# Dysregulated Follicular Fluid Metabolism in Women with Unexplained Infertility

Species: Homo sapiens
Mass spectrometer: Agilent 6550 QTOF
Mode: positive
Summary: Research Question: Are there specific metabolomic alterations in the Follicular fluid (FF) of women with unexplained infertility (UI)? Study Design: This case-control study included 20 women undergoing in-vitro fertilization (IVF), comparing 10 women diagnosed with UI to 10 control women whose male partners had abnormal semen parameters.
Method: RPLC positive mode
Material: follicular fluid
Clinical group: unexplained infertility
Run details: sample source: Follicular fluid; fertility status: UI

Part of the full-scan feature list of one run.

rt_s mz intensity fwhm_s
11 281.2462 3.0e2 16
12 255.1045 5.3e2 39
13 147.0530 1.0e3 8
14 198.0548 4.8e2 9
15 182.0653 5.2e2 6
15 188.0687 3.4e2 13
15 542.5900 3.0e2 17
16 207.0790 6.2e2 5
18 338.3394 4.2e2 31
18 196.0731 3.1e2 14
19 189.9702 3.3e2 18
19 196.8632 3.3e2 19
20 223.1304 4.6e2 41
20 150.0557 4.0e2 10
20 279.1564 3.4e2 9
20 436.3389 3.3e2 11
20 268.0049 3.2e2 8
23 161.0593 7.0e2 15
23 199.9994 4.0e2 17
23 392.9500 3.8e2 21
24 105.0335 3.8e2 8
25 201.0984 5.0e2 10
25 118.0641 4.3e2 10
25 167.0742 3.7e2 4
25 478.6138 3.0e2 7
26 147.0461 1.3e3 7
26 134.8860 4.1e2 19
26 129.0673 3.9e2 14
26 175.0745 3.6e2 13
27 148.0406 5.4e2 20
27 180.0659 5.1e2 13
29 125.0692 9.2e2 41
29 175.0167 5.0e2 31
29 253.1069 4.0e2 25
29 174.0549 3.6e2 8
29 267.0757 3.6e2 16
29 182.0652 3.6e2 7
30 151.0384 4.6e2 8
30 129.1012 4.3e2 12
30 540.5914 4.1e2 10
30 215.1245 3.8e2 34
30 163.1112 3.4e2 14
30 374.9784 3.2e2 20
31 255.0461 4.6e2 40
31 594.5298 3.1e2 14
31 476.6164 2.8e2 16
33 102.0544 6.7e2 22
33 112.9769 4.7e2 17
33 140.0338 3.4e2 13
34 126.0548 7.3e2 9
34 218.0215 4.7e2 22
34 383.3277 3.9e2 12
34 268.0043 2.9e2 13
35 146.0623 7.3e2 5
35 125.0960 6.4e2 18
35 148.0441 5.4e2 16
35 143.1060 4.0e2 11
35 211.0863 3.6e2 6
35 419.3121 3.5e2 12
36 227.0753 5.5e2 51
36 221.1136 4.6e2 16
36 420.6569 2.9e2 14
37 167.0701 6.6e2 29
37 164.0526 4.1e2 14
37 482.6335 3.6e2 18
37 542.5897 3.4e2 25
37 209.1144 3.4e2 24
37 145.1026 3.3e2 11
38 135.0527 1.4e3 14
38 145.0396 6.1e2 9
38 188.0700 3.5e2 10
38 334.1041 3.3e2 11
40 171.0611 5.3e2 14
40 370.3516 3.6e2 17
41 182.0154 4.8e2 10
41 191.0817 4.4e2 35
41 279.1568 3.4e2 26
41 434.8559 3.2e2 19
42 162.0536 7.4e2 9
42 133.9720 4.4e2 25
42 183.0110 3.1e2 10
43 175.1168 5.1e2 11
43 124.0809 3.8e2 7
44 120.0485 8.7e2 30
44 180.0684 7.0e2 28
44 181.0633 4.4e2 13
44 161.0951 3.8e2 15
45 392.9501 3.6e2 17
46 119.1048 1.8e3 52
46 114.0597 6.0e2 13
46 162.0642 5.7e2 10
46 166.0492 5.4e2 34
46 383.3280 3.7e2 14
47 146.0601 8.2e2 16
47 484.6314 4.6e2 18
48 237.0601 4.6e2 6
48 140.9862 4.2e2 16
48 192.9280 4.1e2 11
48 191.1052 3.8e2 15
48 175.0757 3.5e2 9
48 211.0206 3.4e2 10
48 596.5297 3.2e2 11
49 147.0529 1.4e3 35
49 125.0591 1.0e3 12
49 149.0585 9.3e2 5
49 137.0662 8.9e2 12
49 137.0390 6.2e2 13
49 195.0991 5.9e2 19
49 129.0535 5.1e2 50
49 251.1989 4.5e2 37
49 196.8633 4.4e2 17
49 143.0825 3.5e2 10
49 141.9580 3.4e2 15
50 161.0605 6.6e2 12
50 253.1056 6.2e2 18
50 134.8858 4.8e2 18
50 362.6974 3.6e2 14
52 161.0565 7.0e2 7
52 103.0540 3.9e2 16
52 268.0039 3.9e2 9
52 206.9852 3.8e2 8
52 536.5724 3.0e2 8
53 135.0446 2.0e3 15
53 127.0365 1.3e3 7
53 113.0232 7.2e2 27
53 179.1049 4.7e2 22
53 163.1117 3.4e2 15
53 166.0863 3.0e2 17
54 207.0781 5.3e2 36
54 265.0600 4.9e2 26
54 198.0922 4.1e2 10
54 188.0679 3.8e2 9
54 510.8350 2.7e2 10
55 107.0588 1.2e3 7
55 155.1066 5.4e2 23
55 154.1313 4.4e2 12
55 360.7017 4.1e2 24
55 225.1481 3.9e2 6
55 192.8441 3.6e2 7
55 251.0897 3.5e2 14
56 120.0482 9.4e2 10
56 478.6139 3.5e2 5
56 148.0584 3.3e2 10
57 135.0532 1.6e3 15
57 175.1165 6.0e2 12
57 129.1010 4.3e2 16
57 156.9762 3.4e2 6
57 172.9882 2.6e2 6
58 110.0696 1.3e3 18
58 149.0627 1.1e3 9
58 218.0222 4.6e2 14
58 126.0647 3.6e2 7
59 229.0840 7.6e2 7
60 148.0403 5.6e2 9
64 191.0135 1.8e4 17
64 201.0420 1.7e4 17
64 129.0211 1.5e4 12
64 134.9685 1.3e4 20
64 172.0567 1.2e4 12
64 140.0546 1.1e4 20
64 188.0343 1.1e4 17
64 114.0153 9.2e3 12
64 139.9232 8.7e3 16
64 115.0061 8.5e3 20
64 141.9200 7.9e3 19
64 157.0701 6.5e3 20
64 193.0094 6.4e3 12
64 157.0163 6.1e3 17
64 233.0772 6.0e3 20
64 173.0113 5.3e3 17
64 158.9351 5.1e3 16
64 156.9383 4.4e3 16
64 158.0206 4.3e3 20
64 143.9185 3.9e3 16
64 146.9941 3.4e3 12
64 112.9781 2.0e3 16
64 150.9412 1.3e3 29
68 185.0412 7.8e3 17
68 239.0509 7.0e3 17
68 143.9994 4.7e3 20
68 125.9856 3.2e3 16
68 127.5558 2.7e3 11
68 149.9513 2.6e3 19
68 144.0625 2.2e3 13
68 107.5438 1.7e3 11
71 283.1141 1.4e4 12
71 243.0822 1.4e4 17
71 268.1138 7.6e3 21
71 223.0571 6.1e3 12
71 240.0832 5.9e3 25
71 213.0725 5.5e3 17
71 241.0659 5.2e3 12
71 298.0950 4.9e3 12
71 157.0468 4.9e3 17
71 211.0570 4.5e3 17
71 259.0776 3.9e3 21
71 255.0823 3.8e3 29
71 261.0906 3.4e3 31
71 243.0487 2.4e3 17
71 270.0936 2.3e3 12
